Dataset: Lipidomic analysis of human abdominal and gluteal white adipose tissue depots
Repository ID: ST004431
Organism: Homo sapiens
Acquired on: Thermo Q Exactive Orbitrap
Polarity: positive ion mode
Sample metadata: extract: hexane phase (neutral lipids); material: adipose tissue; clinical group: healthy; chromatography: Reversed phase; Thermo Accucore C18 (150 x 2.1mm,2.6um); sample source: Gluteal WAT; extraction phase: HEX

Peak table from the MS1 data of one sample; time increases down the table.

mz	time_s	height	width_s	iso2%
799.6243	1080	7.5e5	19	-
452.3229	1080	6.8e5	869	-
851.6575	1080	6.1e5	26	-
939.7407	1080	4.7e5	24	-
973.8048	1080	4.3e5	24	-
331.0027	1080	2.6e5	417	-
343.1316	1080	2.5e5	24	-
414.2702	1080	2.3e5	37	-
702.8649	1080	1.8e5	18	-
896.8143	1083	6.5e5	21	-
885.6943	1083	5.8e5	18	-
776.7520	1083	4.2e5	13	-
877.7214	1083	2.7e5	24	-
301.1414	1083	2.5e5	26	-
379.9171	1083	2.0e5	21	-
516.3904	1083	1.9e5	16	-
556.8605	1083	1.9e5	34	-
994.7852	1085	1.0e6	13	-
913.7239	1085	5.3e5	24	-
877.6692	1085	4.4e5	18	-
975.7421	1085	4.2e5	21	-
954.7494	1085	3.7e5	13	-
251.2009	1085	3.6e5	804	-
578.5230	1085	2.7e5	72	-
969.7057	1085	2.0e5	19	-
624.8480	1085	1.8e5	29	-
647.4588	1085	1.6e5	11	-
902.7197	1088	1.2e6	32	-
910.7484	1088	1.1e6	18	-
859.7220	1088	3.8e5	19	-
951.7943	1088	2.8e5	16	-
332.3317	1088	2.8e5	465	-
408.3687	1088	2.1e5	42	-
280.1628	1088	1.4e5	19	-
941.6916	1091	1.1e6	45	-
802.7666	1091	5.0e5	13	-
379.2521	1091	1.8e5	18	-
584.4749	1091	1.3e5	16	-
887.7104	1093	9.6e5	13	-
403.2333	1093	3.5e5	47	-
951.7392	1096	1.0e6	13	-
885.7360	1096	8.4e5	11	-
950.7932	1096	6.3e5	21	-
908.6539	1096	6.3e5	10	-
834.7505	1096	4.7e5	16	-
1071.3504	1098	1.1e6	10	-
775.6841	1098	6.8e5	13	-
893.6717	1098	3.7e5	24	-
932.8332	1101	1.2e6	13	-
818.8508	1106	1.3e6	23	-
474.3072	1106	3.7e5	339	-
447.2793	1106	3.6e5	60	-
918.6832	1109	1.4e6	18	-
766.7868	1109	9.4e5	10	-
293.2116	1109	4.4e5	851	-
817.9691	1112	6.4e5	21	-
819.5033	1112	4.4e5	18	-
792.8071	1114	1.3e6	26	-
827.7093	1114	1.3e6	26	-
523.4725	1114	1.2e6	13	-
870.8943	1114	8.2e5	39	-
512.4164	1114	3.2e5	18	-
600.5056	1117	1.1e6	10	-
843.9519	1117	5.2e5	26	-
587.5543	1119	1.3e6	13	-
304.3004	1119	1.1e6	583	-
394.3535	1119	4.7e5	514	-
901.7808	1122	7.7e5	18	-
604.5817	1122	6.4e5	10	-
468.3906	1122	4.6e5	37	-
327.3820	1122	3.0e5	522	-
849.7585	1125	6.4e5	16	-
312.3629	1125	6.1e5	572	-
263.2371	1125	3.8e5	37	-
879.7442	1127	1.4e6	16	-
447.2798	1127	6.0e5	24	-
261.2219	1127	3.1e5	26	-
597.4881	1130	5.9e5	21	-
396.3672	1130	3.7e5	29	-
618.3497	1130	3.6e5	21	-
877.8095	1132	5.5e5	29	-
870.9193	1135	5.6e5	16	-
931.7017	1135	5.5e5	18	-
933.6723	1135	5.3e5	13	-
752.6739	1135	4.6e5	16	-
474.3073	1135	4.1e5	37	-
728.5167	1138	4.0e5	21	-
507.4421	1138	3.0e5	16	-
944.7034	1140	1.2e6	39	-
535.4731	1140	7.7e5	13	-
646.3787	1140	5.0e5	63	-
284.2954	1140	3.4e5	18	-
418.2443	1143	1.3e6	386	-
850.7859	1143	7.4e5	13	-
905.6955	1143	6.8e5	21	-
327.0086	1143	4.9e5	31	-
329.0057	1143	4.2e5	37	-
259.1541	1143	3.5e5	47	-
369.1260	1143	2.7e5	26	-
423.1996	1143	2.5e5	26	-
271.2272	1143	2.1e5	18	-
827.6579	1146	7.7e5	18	-
960.6862	1146	5.3e5	10	-
947.8437	1146	4.7e5	21	-
986.7018	1146	4.3e5	29	-
561.4883	1146	4.1e5	24	-
286.2383	1146	3.4e5	31	-
273.1680	1146	3.1e5	21	-
512.4171	1146	2.8e5	16	-
879.6828	1148	1.0e6	21	-
327.0788	1148	5.6e5	34	-
313.1439	1148	5.1e5	47	-
509.4579	1148	3.8e5	13	-
251.0472	1148	3.5e5	31	-
759.6517	1151	9.3e5	10	-
977.8304	1151	5.8e5	13	-
664.4581	1151	3.8e5	31	-
332.3317	1151	3.8e5	42	-
328.2486	1151	2.6e5	18	-
995.7288	1153	9.0e5	24	-
766.6564	1153	3.5e5	21	-
353.2691	1153	3.3e5	26	-
305.3040	1153	2.2e5	16	-
894.8069	1156	7.6e5	18	-
419.2476	1156	3.2e5	39	-
831.7290	1159	8.1e5	13	-
339.2895	1159	3.4e5	18	-
399.2510	1159	2.9e5	18	-
846.9118	1161	1.2e6	26	-
574.4927	1166	1.4e6	29	-
496.4456	1177	6.7e5	18	-
263.2375	1180	6.9e5	24	-
362.2262	1185	4.0e5	34	-
954.7624	1187	1.0e6	21	-
551.5051	1187	5.6e5	31	-
873.6089	1190	1.4e6	18	-
279.2325	1193	4.3e5	31	-
916.7947	1198	8.0e5	18	-
785.7335	1198	6.0e5	10	-
267.1960	1198	3.9e5	18	-
552.5076	1198	2.9e5	10	-
835.6932	1201	9.1e5	13	-
640.4645	1201	7.3e5	31	-
920.7154	1201	6.8e5	21	-
663.4549	1201	6.3e5	39	-
313.2743	1201	5.8e5	50	-
482.4059	1201	5.4e5	21	-
552.4125	1201	5.3e5	39	-
293.2116	1201	4.7e5	29	-
780.7072	1203	1.2e6	16	-
907.7074	1203	1.2e6	13	-
561.4894	1203	1.0e6	26	-
818.7271	1203	7.3e5	24	-
868.6878	1203	6.6e5	18	-
778.7321	1203	5.6e5	16	-
852.7497	1203	4.5e5	10	-
329.0060	1203	4.4e5	24	-
570.4583	1203	4.1e5	21	-
918.8075	1203	4.0e5	16	-
311.2225	1203	3.6e5	24	-
328.2489	1203	2.7e5	26	-
906.7950	1206	9.6e5	18	-
942.8132	1206	7.6e5	10	-
526.4324	1206	5.4e5	26	-
297.2433	1206	4.6e5	39	-
341.3057	1206	2.5e5	13	-
971.7378	1208	7.1e5	13	-
474.3076	1208	6.2e5	24	-
587.5054	1208	5.6e5	18	-
509.4583	1208	5.5e5	13	-
536.4776	1208	4.2e5	18	-
516.4273	1211	9.2e5	26	-
917.7576	1211	8.2e5	10	-
488.3959	1211	6.6e5	24	-
829.6685	1211	6.5e5	10	-
1002.8447	1211	5.6e5	13	-
272.2590	1211	5.4e5	34	-
732.6020	1211	4.5e5	10	-
646.3826	1211	4.1e5	18	-
684.2032	1211	3.8e5	18	-
327.0788	1211	3.7e5	21	-
962.8184	1214	9.0e5	16	-
612.5569	1214	5.9e5	47	-
537.4888	1216	7.8e5	16	-
438.3802	1219	6.6e5	29	-
940.8256	1221	9.4e5	18	-
833.7474	1229	9.4e5	11	-
579.5283	1235	5.3e5	13	-
897.7215	1242	1.0e6	18	-
263.2379	1242	5.4e5	29	-
843.6881	1245	1.1e6	24	-
830.7610	1245	1.0e6	34	-
848.9045	1250	1.4e6	13	-
850.8632	1250	1.2e6	16	-
900.6831	1250	1.1e6	13	-
977.8381	1250	8.7e5	29	-
804.7466	1255	7.7e5	21	-
922.7301	1255	7.7e5	16	-
947.7346	1258	1.1e6	31	-
956.8497	1258	8.9e5	24	-
